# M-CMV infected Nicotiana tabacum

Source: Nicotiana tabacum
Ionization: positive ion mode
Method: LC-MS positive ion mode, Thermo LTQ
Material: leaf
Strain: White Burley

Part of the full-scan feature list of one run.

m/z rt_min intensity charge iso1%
579.2 2.25 1.8e5 1 23
210.2 2.26 1.1e7 1 12
419.1 2.26 1.6e6 1 27
209.3 2.27 1.2e6 - -
232.2 2.27 8.7e4 1 27
205.1 2.28 5.9e5 1 14
316.2 2.30 4.2e5 1 19
96.1 2.32 7.0e5 - -
545.1 2.34 1.7e5 1 30
193.9 2.35 1.0e5 - -
387.0 2.35 3.4e5 1 17
300.5 2.35 1.2e5 - -
130.1 2.36 7.1e5 1 8
318.2 2.37 1.1e5 1 18
231.2 2.39 5.5e5 1 17
262.3 2.50 8.2e4 1 27
96.0 2.52 7.3e5 - -
114.0 2.52 3.7e5 1 11
197.1 2.62 1.1e6 - -
198.1 2.62 3.6e5 1 24
195.9 2.62 1.8e5 - -
214.0 2.62 1.1e5 - -
219.1 2.62 7.4e4 - -
404.0 2.62 3.2e5 1 20
409.3 2.62 7.9e4 1 18
192.1 2.64 1.1e5 1 20
169.1 2.64 4.3e6 - -
186.1 2.64 2.7e6 - -
170.1 2.64 1.0e6 1 14
187.0 2.64 6.8e5 1 14
359.1 2.64 4.9e5 - -
191.1 2.64 4.4e5 - -
360.1 2.64 2.3e5 1 31
337.0 2.64 1.8e5 1 29
358.2 2.64 1.4e5 - -
168.2 2.65 5.5e5 - -
375.0 2.65 1.5e5 - -
353.2 2.65 1.4e5 - -
352.2 2.65 8.0e4 - -
185.1 2.66 1.1e7 - -
369.0 2.66 3.2e6 1 21
391.0 2.66 8.9e5 1 19
207.1 2.66 7.4e5 1 12
606.1 2.66 1.2e5 1 63
201.9 2.67 2.8e6 1 11
368.3 2.67 1.3e6 - -
184.3 2.67 9.6e5 - -
201.3 2.67 5.7e5 - -
390.3 2.67 2.7e5 - -
291.3 2.67 7.6e4 - -
150.1 2.70 7.4e4 - -
344.2 2.72 8.7e4 1 25
347.3 2.72 8.2e4 - -
195.9 2.74 1.1e5 - -
457.4 2.74 8.0e4 1 23
266.2 2.75 1.1e5 1 21
477.9 2.77 8.7e4 - -
200.1 2.78 3.0e7 1 12
398.8 2.78 1.2e6 1 20
400.8 2.78 8.0e5 1 19
222.1 2.78 1.5e5 - -
231.2 2.78 1.1e5 - -
851.8 2.78 7.5e4 - -
430.4 2.82 8.3e4 1 38
95.7 2.83 4.8e5 - -
406.2 2.83 1.0e5 - -
370.1 2.83 8.7e4 1 24
169.1 2.84 2.6e5 - -
266.0 2.84 1.3e5 1 14
312.2 2.84 7.4e4 1 27
188.1 2.86 2.3e5 1 12
96.0 2.88 7.0e5 - -
288.1 2.88 3.8e5 1 17
293.2 2.88 9.1e4 1 25
388.3 2.89 9.8e4 1 33
700.1 2.91 9.4e4 1 31
312.2 2.91 8.7e4 - -
377.3 2.96 3.2e5 1 20
246.0 2.99 7.4e6 1 11
490.8 2.99 1.9e5 1 26
488.0 2.99 1.1e5 - -
268.1 2.99 8.5e4 1 16
244.0 2.99 8.1e6 1 14
488.7 2.99 4.0e5 1 32
486.8 2.99 2.1e5 - -
231.2 2.99 8.2e4 1 22
266.1 2.99 8.1e4 1 22
197.1 3.03 6.8e5 - -
198.1 3.03 1.9e5 - -
214.1 3.03 1.3e5 - -
219.1 3.03 7.9e4 - -
196.0 3.03 6.5e5 - -
213.0 3.03 1.1e5 - -
218.1 3.03 1.1e5 - -
432.3 3.04 2.5e5 1 20
406.2 3.05 2.1e5 1 23
105.8 3.06 1.0e5 - -
220.1 3.09 8.3e4 1 14
401.0 3.10 1.2e5 1 20
218.0 3.12 9.6e4 - -
266.1 3.12 7.2e4 - -
537.1 3.16 2.3e5 1 27
476.3 3.16 8.4e4 1 30
688.3 3.21 7.6e4 1 56
234.1 3.22 8.7e6 1 12
217.1 3.22 1.3e6 1 14
455.1 3.22 7.0e5 1 20
239.2 3.22 4.2e5 1 14
299.3 3.22 1.0e5 1 30
139.1 3.22 9.3e4 - -
449.8 3.23 4.5e5 1 16
704.3 3.23 8.3e4 1 54
188.1 3.25 1.4e5 - -
205.1 3.25 1.1e5 - -
214.0 3.25 9.8e4 - -
266.1 3.26 6.7e5 1 13
271.2 3.26 1.0e5 1 18
95.8 3.27 5.7e5 - -
219.0 3.29 8.6e4 - -
236.0 3.30 1.8e6 1 10
241.1 3.30 1.7e5 - -
96.0 3.31 7.7e5 - -
225.0 3.32 1.9e5 1 16
242.1 3.32 7.3e4 1 26
321.1 3.33 1.5e5 1 23
337.9 3.33 1.1e5 1 16
688.3 3.35 1.0e5 1 32
704.1 3.35 8.1e4 1 46
321.2 3.39 1.2e5 1 21
279.1 3.43 3.4e5 - -
473.5 3.43 1.9e5 1 37
102.0 3.43 1.2e5 1 14
270.2 3.44 8.5e4 - -
151.1 3.45 2.0e6 1 14
301.2 3.45 7.4e4 1 34
182.9 3.45 7.3e4 - -
173.1 3.45 7.3e4 - -
163.1 3.46 4.5e5 - -
150.1 3.46 1.5e5 - -
304.1 3.46 1.2e5 - -
214.0 3.46 3.7e5 1 13
197.1 3.46 3.4e5 - -
326.1 3.48 7.7e4 - -
95.7 3.54 6.1e5 - -
389.4 3.55 9.3e5 - -
390.4 3.55 5.3e5 1 36
388.5 3.55 1.0e5 - -
480.2 3.56 1.5e5 1 22
485.4 3.56 1.4e5 1 32
218.3 3.57 8.6e5 1 18
166.2 3.59 8.0e4 - -
199.0 3.59 6.8e6 1 14
204.1 3.59 1.1e6 1 18
82.8 3.59 8.0e4 - -
198.0 3.60 2.6e7 - -
181.1 3.60 5.6e6 - -
203.1 3.60 3.3e6 - -
182.1 3.60 1.5e6 1 15
377.8 3.60 7.4e5 1 38
383.0 3.60 6.1e5 - -
384.0 3.60 3.2e5 1 26
377.2 3.60 2.3e5 - -
136.1 3.60 2.3e5 - -
376.5 3.60 2.1e5 - -
360.3 3.60 1.4e5 - -
382.3 3.60 1.3e5 - -
361.9 3.60 1.1e5 1 24
315.1 3.60 7.4e4 - -
180.3 3.61 1.1e6 - -
135.1 3.61 7.3e5 - -
151.1 3.61 3.2e5 - -
179.2 3.61 1.4e5 - -
233.1 3.61 9.9e4 - -
420.4 3.61 7.4e4 1 22
202.2 3.61 3.0e5 - -
611.1 3.61 1.2e5 1 50
446.0 3.61 1.2e5 - -
382.0 3.61 8.0e4 - -
444.9 3.61 7.5e4 - -
262.3 3.65 4.6e5 1 14
242.0 3.65 9.4e4 1 19
322.2 3.66 1.6e5 1 21
174.2 3.67 1.1e5 1 15
519.1 3.68 1.0e5 1 28
164.1 3.68 8.8e4 - -
95.8 3.69 6.3e5 - -
306.4 3.70 8.0e4 1 20
379.3 3.70 7.9e4 1 22
96.1 3.72 1.3e6 - -
371.1 3.75 2.2e5 1 25
393.3 3.75 1.6e5 1 27
388.1 3.75 7.6e4 1 28
93.0 3.75 1.7e5 - -
387.8 3.75 1.1e5 - -
522.5 3.77 3.7e5 - -
523.5 3.77 3.2e5 1 42
839.2 3.77 1.6e5 1 34
95.7 3.78 5.9e5 - -
280.2 3.80 1.7e5 1 15
190.0 3.81 1.0e5 - -
316.0 3.82 2.6e5 1 20
321.2 3.82 1.2e5 1 24
151.1 3.83 2.2e5 - -
167.0 3.83 1.5e5 - -
172.0 3.83 7.5e4 - -
150.1 3.83 7.1e5 - -
181.9 3.83 1.7e5 - -
299.1 3.83 7.3e4 - -
180.0 3.84 4.3e5 - -
378.1 3.86 9.2e4 1 39
254.1 3.86 2.3e5 1 15
479.4 3.90 8.0e4 1 26
473.9 3.91 1.9e5 1 20
457.1 3.91 1.2e5 1 22
373.2 3.91 1.4e5 1 21
395.3 3.91 7.3e4 1 29
194.1 3.92 3.3e5 - -
228.0 3.93 4.2e5 1 14
233.2 3.93 1.7e5 - -
105.8 3.93 1.1e5 - -
233.1 3.93 1.3e5 - -
206.1 3.96 1.5e5 1 19
196.0 3.99 1.8e5 - -
319.1 3.99 3.5e5 - -
301.2 3.99 2.1e5 - -
324.3 3.99 2.0e5 - -
320.1 3.99 1.7e5 1 34
302.2 3.99 1.7e5 - -
325.3 3.99 1.2e5 - -
625.2 3.99 1.1e5 - -
626.2 3.99 1.0e5 1 50
318.3 4.00 1.0e5 - -
195.1 4.01 1.6e5 - -
221.9 4.01 3.6e5 1 14
190.1 4.01 3.0e5 1 16
227.2 4.01 1.5e5 - -
172.2 4.01 1.2e5 - -
204.1 4.01 9.4e4 - -
173.0 4.01 8.5e4 - -
96.7 4.03 4.5e6 1 4
169.1 4.04 9.2e4 - -
246.1 4.05 8.4e4 - -
823.3 4.07 3.5e5 1 39
845.5 4.07 1.1e5 1 50
96.0 4.08 1.3e6 - -
181.1 4.11 5.7e5 - -
821.3 4.12 2.2e5 1 47
244.1 4.12 1.8e5 1 13
839.1 4.12 1.2e5 1 30
843.5 4.12 9.3e4 1 52
95.6 4.14 4.6e5 - -
191.1 4.14 7.4e4 - -
209.1 4.17 3.8e5 1 16
548.1 4.18 5.7e5 1 43
553.4 4.18 1.3e5 1 48
547.4 4.18 1.2e5 - -
348.2 4.19 9.7e4 1 25
278.3 4.20 6.3e6 1 24
342.2 4.21 1.7e5 1 19
548.2 4.22 1.3e5 - -
212.1 4.22 1.8e6 1 24
195.2 4.22 1.9e5 - -
211.2 4.22 1.4e5 - -
250.1 4.23 1.0e5 - -
309.0 4.25 1.3e5 1 21
549.2 4.26 1.6e5 1 51
450.3 4.28 9.9e5 1 22
455.4 4.28 5.6e5 1 21
96.1 4.29 1.1e6 - -
268.0 4.29 1.2e5 1 24
318.1 4.31 1.7e5 1 20
246.3 4.32 3.7e5 1 17
290.4 4.34 2.2e5 1 23
359.4 4.34 1.3e5 1 29
352.0 4.36 7.4e4 1 28
357.4 4.36 7.4e4 1 36
372.1 4.37 1.5e5 1 14
96.0 4.39 5.9e5 - -
807.4 4.45 7.0e5 1 47
829.5 4.45 2.1e5 1 49
226.1 4.47 8.9e4 - -
954.5 4.48 8.2e4 1 76
291.1 4.51 1.9e5 1 22
347.2 4.52 9.5e4 1 37
95.7 4.54 4.8e5 - -
403.3 4.54 1.1e5 1 25
374.1 4.55 1.2e5 1 28
420.2 4.55 7.3e4 1 37
470.2 4.57 2.3e6 1 25
475.4 4.57 7.1e5 1 28
453.4 4.57 9.2e4 1 28
394.3 4.58 6.8e5 1 23
399.3 4.58 2.7e5 1 26
805.3 4.61 1.5e5 1 45
226.1 4.62 1.1e7 - -
227.0 4.62 3.1e6 1 15
209.2 4.62 1.3e6 - -
433.1 4.62 6.8e5 - -
231.1 4.62 4.9e5 - -
210.2 4.62 3.7e5 1 16
208.2 4.62 2.9e5 - -
434.9 4.62 2.7e5 1 27
438.9 4.62 1.5e5 1 42
232.1 4.62 1.4e5 - -
432.3 4.62 7.6e4 - -
434.0 4.63 5.1e5 - -
490.2 4.64 9.5e5 1 26
495.3 4.64 1.6e5 1 30
390.1 4.64 9.6e4 - -
389.2 4.64 8.9e4 - -
255.9 4.66 8.5e4 - -
502.3 4.66 8.0e4 - -
331.0 4.67 5.8e5 - -
332.1 4.67 2.7e5 1 34
314.3 4.67 2.0e5 - -
336.3 4.67 1.3e5 - -
330.2 4.67 1.3e5 - -
315.2 4.67 1.2e5 1 27
337.3 4.67 8.2e4 1 37
96.1 4.68 1.4e6 - -
268.2 4.68 1.0e5 - -
466.1 4.69 8.0e4 1 20
235.1 4.71 1.2e5 - -
502.2 4.75 1.2e5 1 36
507.5 4.75 9.9e4 1 36
216.0 4.77 5.3e5 1 15
805.4 4.77 4.9e5 1 39
199.1 4.77 2.7e5 1 18
827.5 4.77 1.3e5 1 52
221.1 4.77 1.2e5 1 19
822.6 4.80 8.1e4 1 17
274.4 4.81 1.9e6 1 17
318.4 4.81 6.8e5 1 22
362.4 4.82 1.4e5 1 23
346.2 4.82 4.1e6 1 17
351.3 4.82 9.6e5 1 20
679.1 4.82 7.7e5 1 12
674.0 4.82 4.3e5 1 31
213.0 4.82 1.4e5 - -
311.2 4.82 1.0e5 1 20
158.2 4.83 2.1e5 - -
310.3 4.83 8.3e4 - -
244.2 4.85 3.2e5 1 27
266.2 4.85 1.2e5 1 22
240.2 4.85 1.1e5 1 14
230.3 4.85 2.9e5 1 17
288.4 4.87 3.4e5 1 20
95.6 4.87 3.3e5 - -
790.5 4.87 1.2e5 - -
186.2 4.88 7.4e5 1 15
282.3 4.88 1.4e5 1 24
445.2 4.88 8.0e4 1 35
228.2 4.89 3.0e5 1 19
96.0 4.91 8.0e5 - -
287.3 4.92 1.5e5 - -
288.4 4.92 7.0e5 1 17
95.6 4.92 3.5e5 - -
340.0 4.92 1.6e5 - -
345.4 4.92 1.5e5 - -
393.5 4.94 1.5e5 1 31
291.3 4.94 3.8e5 1 23
313.2 4.94 1.0e5 1 26
388.0 4.94 8.9e4 1 27
348.2 4.95 1.5e6 1 22
404.0 4.95 8.2e5 1 23
353.4 4.95 5.6e5 1 23
409.3 4.95 1.5e5 1 26
213.1 4.95 9.3e4 - -
739.2 4.95 7.3e4 - -
225.3 4.96 1.3e5 - -
371.2 4.96 1.2e5 1 41
599.5 4.97 7.7e4 1 61
302.4 4.99 5.0e5 1 25
346.5 4.99 2.1e5 - -
347.6 4.99 8.8e4 - -
502.2 4.99 9.2e4 1 40
258.4 5.00 7.9e4 - -
345.4 5.01 1.3e5 - -
316.4 5.03 3.8e5 1 23
356.1 5.04 9.0e4 1 27
311.2 5.04 2.3e5 - -
318.4 5.04 1.1e5 - -
333.3 5.05 1.2e5 - -
344.3 5.05 7.2e4 - -
96.1 5.06 9.5e5 - -
330.3 5.06 1.6e5 - -
432.0 5.07 1.1e5 - -
331.4 5.07 7.7e4 - -
328.2 5.07 3.4e5 1 22
275.2 5.08 6.0e5 1 21
312.1 5.08 1.1e5 - -
631.4 5.08 7.5e4 1 33
343.3 5.10 1.2e5 - -
715.6 5.11 1.4e5 1 35
337.3 5.12 5.8e5 - -
331.5 5.12 1.2e5 - -
332.2 5.12 1.1e6 1 19
305.3 5.12 1.2e5 - -
287.3 5.12 1.2e5 - -
358.6 5.12 8.1e4 - -
